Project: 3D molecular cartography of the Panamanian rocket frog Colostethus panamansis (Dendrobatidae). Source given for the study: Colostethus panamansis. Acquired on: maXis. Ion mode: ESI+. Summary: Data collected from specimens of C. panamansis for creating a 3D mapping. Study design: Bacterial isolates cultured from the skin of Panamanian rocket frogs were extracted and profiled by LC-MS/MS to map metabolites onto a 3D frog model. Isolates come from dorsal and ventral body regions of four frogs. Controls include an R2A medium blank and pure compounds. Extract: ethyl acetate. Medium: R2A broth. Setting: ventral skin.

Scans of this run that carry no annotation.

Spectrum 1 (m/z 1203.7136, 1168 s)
Strong [over 30%] | 1186.7037, 1187.7041, 651.4316, 847.4250, 848.4351, 718.3826
Medium [10 to 30%] | 1168.6964, 1188.7146, 1169.7045, 536.2770, 652.4389, 552.3615, 719.3879, 829.4060
Weak [up to 10%] | 864.4136, 863.4249, 635.3403, 1203.7057, 1170.6897, 1158.6989, 340.2798, 239.0933

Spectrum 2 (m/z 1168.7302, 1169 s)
Strong [over 30%] | 1168.7449, 700.4225, 829.4655, 651.4295, 1150.7340, 830.4669, 552.3655, 1151.7316, 652.4404
Medium [10 to 30%] | 518.3201, 701.4242, 340.2831, 682.4144, 811.4566, 617.3851, 669.4398, 553.3669, 213.0837, 782.5299, 519.3207, 312.2859, 623.4363

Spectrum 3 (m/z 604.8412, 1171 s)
Strong [over 30%] | 312.2881, 340.2856, 294.2816, 313.2895
Medium [10 to 30%] | 312.1542, 552.3616, 314.2919, 243.1325, 313.1558, 209.1957, 341.2897, 469.3230, 431.2496, 213.0811, 558.2371, 553.3661, 417.2124, 423.2769, 231.1322, 355.2309
Weak [up to 10%] | 399.2449, 427.0952

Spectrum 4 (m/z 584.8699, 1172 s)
Strong [over 30%] | 312.2890
Medium [10 to 30%] | 205.1199, 552.3607, 213.0917, 312.1667, 340.2858, 201.1183, 294.1452, 425.2288, 494.2696, 401.2300, 313.2925, 173.1299, 558.0222, 399.1909, 340.2472, 294.2834, 296.1896, 341.2830
Weak [up to 10%] | 271.1472, 469.3026, 316.1560

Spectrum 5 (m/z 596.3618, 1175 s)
Strong [over 30%] | 312.2888, 340.2814
Medium [10 to 30%] | 310.3102, 327.3325, 341.2858, 205.1165, 313.2939, 312.1497, 266.1476, 294.2771, 173.1286, 553.3704, 213.0886
Weak [up to 10%] | 552.3679, 417.2001, 195.0838, 399.1917, 314.2924, 196.0767, 387.2321, 183.1136, 313.1597

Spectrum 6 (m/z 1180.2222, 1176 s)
Strong [over 30%] | 1168.7460
Medium [10 to 30%] | 1169.7480, 1150.7319, 651.4291, 829.4623, 700.4209, 1170.7393
Weak [up to 10%] | 847.4205, 718.3906, 830.4760, 617.3896, 1151.7345, 635.3437, 552.3804, 1171.7589, 536.2585, 1171.7264, 831.4746, 782.5400, 1133.7372, 701.4211, 964.6285

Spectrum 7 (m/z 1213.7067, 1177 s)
Strong [over 30%] | 1209.6829, 1210.6781, 1208.6747, 1213.7201, 847.4233, 677.4488, 718.3770, 848.4219, 578.3818
Medium [10 to 30%] | 1194.7054, 536.2715, 849.4240, 1195.7083, 829.4240, 700.3664, 678.4582, 366.2955, 1211.6719, 635.3417, 579.3828, 719.3875
Weak [up to 10%] | 1168.7239

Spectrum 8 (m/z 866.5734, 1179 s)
Strong [over 30%] | 563.5035
Medium [10 to 30%] | 564.5081, 554.0137, 188.0874
Weak [up to 10%] | 220.0367, 565.5146, 555.0161, 286.0669, 213.0803, 111.0819, 830.5376, 268.0675, 304.0765, 532.3056, 153.0778, 103.0776, 123.1158, 848.5736, 320.1237, 251.2420, 782.5388, 553.3512

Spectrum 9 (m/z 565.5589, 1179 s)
Strong [over 30%] | 282.2784, 310.3107, 309.3281, 311.3165, 283.2807
Medium [10 to 30%] | 281.3033, 327.3394, 299.3052
Weak [up to 10%] | 312.3238, 276.0956, 434.2643, 300.3133, 299.3451, 563.2819, 157.1189, 239.1174, 565.5669, 177.1304, 339.1747, 341.9123, 109.0989, 477.2033

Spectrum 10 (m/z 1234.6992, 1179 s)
Strong [over 30%] | 1234.7053
Medium [10 to 30%] | 1214.7081, 1213.7231
Weak [up to 10%] | 718.3713, 677.4277, 1232.7201, 849.4561, 1188.7437, 719.3726, 848.4427, 1169.6837, 591.2748, 1204.7285, 1196.7598, 575.4930, 1191.7416, 870.3608, 1230.6494, 1215.7222, 257.1432, 251.1244, 1062.6431

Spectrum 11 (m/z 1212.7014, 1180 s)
Strong [over 30%] | 1212.7135, 1209.6810, 718.3760, 847.4276, 677.4471, 1208.6819, 1194.7020, 848.4214, 578.3785
Medium [10 to 30%] | 678.4478, 1195.7238, 1210.6869, 536.2785, 719.3865, 1196.7147, 366.3024, 701.3694, 700.3644, 635.3464, 829.4120, 213.0848
Weak [up to 10%] | 849.4136

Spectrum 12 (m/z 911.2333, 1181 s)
Strong [over 30%] | 554.0105, 103.0746
Medium [10 to 30%] | 555.0063, 911.2441, 160.0399
Weak [up to 10%] | 358.2400, 122.0266, 235.1544, 556.0185, 171.0724, 147.0949, 291.0534, 277.2356, 357.0591, 398.2671, 426.2212, 300.0552, 649.3964, 103.0541, 403.1349, 104.0794, 552.3654

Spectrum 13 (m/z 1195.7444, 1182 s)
Strong [over 30%] | 1191.7334, 1192.7341, 1190.7272, 677.4474, 700.4241, 829.4681, 1176.7511, 518.3237, 1177.7518, 830.4691, 578.3817
Medium [10 to 30%] | 366.2955, 1193.7252, 678.4536, 701.4226, 617.3893, 579.3775, 682.4196, 213.0847, 312.1502, 649.4540, 318.2021

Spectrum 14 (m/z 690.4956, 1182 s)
Strong [over 30%] | 549.4887, 550.4916
Medium [10 to 30%] | 551.5039
Weak [up to 10%] | 239.2330, 237.2205, 219.2074, 280.2631, 454.2989, 311.2655, 95.0876, 177.1262, 282.2831, 359.2127, 295.2661, 254.1271, 164.0049, 270.1407, 221.2225, 228.2027, 188.0905, 483.0974, 552.5063

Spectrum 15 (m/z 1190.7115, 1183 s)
Strong [over 30%] | 1190.7271
Medium [10 to 30%] | 829.4637, 700.4294, 677.4467, 1187.7001, 651.4353, 718.3824, 1176.7445, 578.3746
Weak [up to 10%] | 848.4316, 1186.6947, 1188.7124, 1177.7483, 1169.7328, 1168.6948, 811.4512, 340.2830, 518.3188, 1170.7111, 366.3004, 830.4633, 682.4122

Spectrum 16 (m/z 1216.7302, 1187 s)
Strong [over 30%] | 1216.7433
Medium [10 to 30%] | 1213.7164
Weak [up to 10%] | 847.4191, 1212.7113, 718.3707, 1214.7056, 677.4462, 338.3035, 1194.7588, 518.3194, 1195.7159, 1194.7023, 700.3831, 1196.6964, 1196.7611, 366.3007, 848.4248, 719.3933, 702.4424, 1177.7231, 1190.7290, 579.3773

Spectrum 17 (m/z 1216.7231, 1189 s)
Strong [over 30%] | 1213.7150, 1212.6902, 1194.7156, 718.3698, 1214.7129, 677.4268, 677.4660, 536.2757, 847.4122, 847.4536
Medium [10 to 30%] | 1195.7465, 678.4514, 700.3526, 829.3574, 849.4225, 829.4496, 313.1578, 318.1953, 635.3369, 695.4468, 1201.7235, 1198.7804

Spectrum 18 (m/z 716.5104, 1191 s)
Strong [over 30%] | 575.5035, 577.5148
Medium [10 to 30%] | 576.5010
Weak [up to 10%] | 237.2193, 135.1168, 280.2631, 137.1297, 563.4980, 578.5233, 151.1443, 189.1175, 109.1057, 266.2523, 572.4810, 311.2597, 339.2867, 251.2423, 241.2375, 550.4833, 251.2218, 166.1585, 161.1300

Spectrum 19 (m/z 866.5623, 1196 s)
Strong [over 30%] | 563.5009, 564.5084
Medium [10 to 30%] | 565.5087
Weak [up to 10%] | 220.0369, 313.2718, 286.0685, 188.0854, 239.2442, 554.0139, 206.0989, 553.9530, 499.1723, 123.1197, 453.1026, 226.1183, 567.2341, 324.1197, 103.0757, 181.0446, 287.0740, 566.4991, 469.1956

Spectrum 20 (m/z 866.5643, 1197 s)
Strong [over 30%] | 563.5048, 564.5077
Medium [10 to 30%] | 565.4926, 188.0908, 220.0366, 554.0049, 304.0800
Weak [up to 10%] | 159.0760, 251.2363, 239.2355, 411.2159, 830.5587, 169.0837, 268.0645, 102.0775, 563.4453, 580.3226, 170.0727, 438.1990, 713.1537, 585.3499, 718.3101

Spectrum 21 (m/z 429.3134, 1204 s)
Strong [over 30%] | 427.3065, 371.1677, 373.1929, 193.1461, 183.1664
Medium [10 to 30%] | 387.1932, 343.1708, 226.9525, 141.1344, 389.1629, 137.1364, 177.0499, 236.9755, 232.9748, 426.3001, 239.0001, 297.1619, 204.0038, 325.0937, 382.2381, 427.2103, 161.0216

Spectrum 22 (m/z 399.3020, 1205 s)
Strong [over 30%] | 399.3073
Medium [10 to 30%] | 291.1688, 336.2274, 397.2898
Weak [up to 10%] | 236.1056, 300.1929, 265.1575, 245.0750, 343.2103, 147.0013, 271.0236, 255.0538, 337.1785, 261.0305, 200.9806, 205.1858, 380.1257, 123.1156, 206.8871, 181.0540, 248.2177, 175.0324

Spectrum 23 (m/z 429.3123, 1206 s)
Strong [over 30%] | 427.3065
Medium [10 to 30%] | 387.1890, 344.0403, 389.1938, 427.1865, 133.9852, 175.0305, 96.0567, 167.1019, 184.9790, 373.2145, 427.1281, 157.0947, 340.1971, 195.1003, 382.2267, 147.0047, 204.0694, 247.1366, 162.0126, 209.1882, 240.0693

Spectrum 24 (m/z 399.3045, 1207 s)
Strong [over 30%] | 399.3066
Medium [10 to 30%] | 336.2275
Weak [up to 10%] | 134.9980, 291.1746, 165.0776, 234.1035, 220.0702, 97.0668, 251.1361, 111.0841, 288.9648, 157.1392, 357.2002, 153.8723, 191.0464, 397.1355, 343.2217, 355.2075, 208.0948, 397.2935, 156.1365, 212.1431

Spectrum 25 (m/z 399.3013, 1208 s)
Strong [over 30%] | 399.3059
Medium [10 to 30%] | 336.2308, 291.1703
Weak [up to 10%] | 245.0707, 354.1376, 397.3003, 97.1025, 286.2187, 123.0410, 154.0336, 213.0137, 321.0885, 151.8969, 125.0264, 127.0342, 356.2833, 337.2220, 213.0441, 383.3665, 223.0784, 166.0857, 224.0035

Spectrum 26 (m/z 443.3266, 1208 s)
Strong [over 30%] | 251.0379, 441.3128, 135.0006, 399.2356, 271.1468, 326.0518, 441.3928, 338.9998, 164.9934, 227.0247, 399.2740, 319.0654, 173.0129, 196.9758, 137.0098
Medium [10 to 30%] | 237.0647, 377.2593, 188.1100, 270.0028

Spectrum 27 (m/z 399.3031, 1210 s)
Strong [over 30%] | 399.3076
Medium [10 to 30%] | 336.2253
Weak [up to 10%] | 397.2908, 243.0682, 135.0090, 337.2239, 144.9980, 262.1628, 271.1580, 285.9492, 191.0991, 333.0288, 161.0170, 291.1626, 115.0755, 311.3097, 219.1037

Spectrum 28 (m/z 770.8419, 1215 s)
Strong [over 30%] | 226.9509
Medium [10 to 30%] | 430.9107, 362.9250, 158.9643
Weak [up to 10%] | 294.9340, 227.9504, 292.9708, 498.9069, 216.9328, 377.2459, 363.9176, 228.9578, 362.9680, 191.0272, 296.9926, 514.2325, 371.1620, 132.0097, 144.9898, 727.4539, 219.0634, 356.9708

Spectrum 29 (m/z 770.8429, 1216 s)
Strong [over 30%] | 226.9517
Medium [10 to 30%] | 362.9237, 158.9636, 430.9100
Weak [up to 10%] | 227.9523, 294.9424, 251.0295, 420.8888, 352.8897, 513.2106, 216.9134, 311.0117, 439.1451, 498.8923, 497.1096, 426.9707, 503.2085, 705.4918, 338.0291, 163.0745, 235.0883, 632.1822

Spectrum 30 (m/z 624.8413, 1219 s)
Strong [over 30%] | 622.0292
Medium [10 to 30%] | 623.0303, 540.0089, 226.9506
Weak [up to 10%] | 158.9628, 477.9924, 558.0186, 216.9235, 413.9740, 541.0159, 475.9915, 393.9701, 218.9176, 455.9923, 289.9435, 414.9764, 415.9775, 416.9619, 329.9595, 352.8999, 478.9888, 331.9659

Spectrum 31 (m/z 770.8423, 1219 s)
Strong [over 30%] | 226.9506
Medium [10 to 30%] | 362.9253, 158.9640, 430.9135
Weak [up to 10%] | 294.9411, 227.9527, 498.9023, 431.9119, 216.9224, 363.9255, 228.9577, 200.9504, 566.8825, 292.9247, 159.9714, 251.0257, 479.2593

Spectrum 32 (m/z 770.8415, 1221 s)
Strong [over 30%] | 226.9506
Medium [10 to 30%] | 362.9274, 430.9149
Weak [up to 10%] | 158.9641, 294.9389, 227.9529, 498.9093, 363.9356, 431.9171, 216.9211, 296.9853

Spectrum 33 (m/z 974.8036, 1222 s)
Strong [over 30%] | 226.9525, 430.9142, 362.9258, 498.9040
Medium [10 to 30%] | 158.9627, 566.8864, 634.8786, 294.9385
Weak [up to 10%] | 702.8589, 702.8959, 431.9173, 363.9289, 635.8833, 432.9104, 377.2549, 770.8484, 227.9555, 560.9647, 771.8864, 232.8905, 692.8242, 499.9062

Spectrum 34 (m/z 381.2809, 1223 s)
Strong [over 30%] | 381.2850, 336.2282, 291.1720
Medium [10 to 30%] | 234.1137, 279.1706, 225.1583, 337.2265, 236.1287, 112.0799, 292.1761, 178.1222
Weak [up to 10%] | 263.1355, 379.2701, 180.1023, 126.0931, 179.1245, 149.0616, 235.1496, 206.1159, 164.0680, 322.2166, 260.9641

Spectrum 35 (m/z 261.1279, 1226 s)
Strong [over 30%] | 122.0665, 152.1087, 186.0992, 173.0916, 145.0863, 214.1291, 220.1703, 146.1027, 147.1136, 148.0090, 175.1049, 176.1310, 202.1142, 154.0688, 161.1255, 191.0943, 203.1852, 185.1021, 217.1444

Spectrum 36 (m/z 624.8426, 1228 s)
Strong [over 30%] | 622.0289
Medium [10 to 30%] | 623.0328, 540.0072
Weak [up to 10%] | 226.9529, 475.9977, 216.9238, 393.9678, 455.9842, 413.9785, 158.9619, 558.0186, 477.9888, 541.0140, 559.0213, 352.8969, 331.9503, 415.9724, 289.9433, 200.9506, 478.9804, 291.9407

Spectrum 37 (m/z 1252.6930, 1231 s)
Strong [over 30%] | 1252.7001
Medium [10 to 30%] | 226.9462
Weak [up to 10%] | 1249.7080, 651.3243, 1189.6949, 1188.7363, 1250.7542, 1248.6075, 552.2853, 863.4449, 849.4280, 952.4500, 1053.5117, 1028.9906, 400.9847, 913.5469, 824.9935, 569.2244, 715.4283, 349.0544, 284.1668, 276.9539

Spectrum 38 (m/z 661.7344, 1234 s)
Strong [over 30%] | 661.7421
Medium [10 to 30%] | 523.4754, 652.7442, 653.2388
Weak [up to 10%] | 644.2310, 647.7465, 235.1203, 653.7322, 152.9901, 569.1907, 493.1923, 590.2136, 591.7579, 652.2346, 533.1729, 550.2615, 344.6638, 474.6719, 372.1208, 391.2183, 574.1567, 633.7892

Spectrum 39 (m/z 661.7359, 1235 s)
Strong [over 30%] | 523.4623, 652.7358, 653.2458, 634.7294, 463.0482, 615.2235, 265.2000, 490.2468, 627.2343, 451.4193, 611.2313, 538.6965, 645.6326, 535.2396, 236.0282, 623.5727, 635.1970, 135.0785, 622.0262, 629.1598, 399.1801, 652.8096
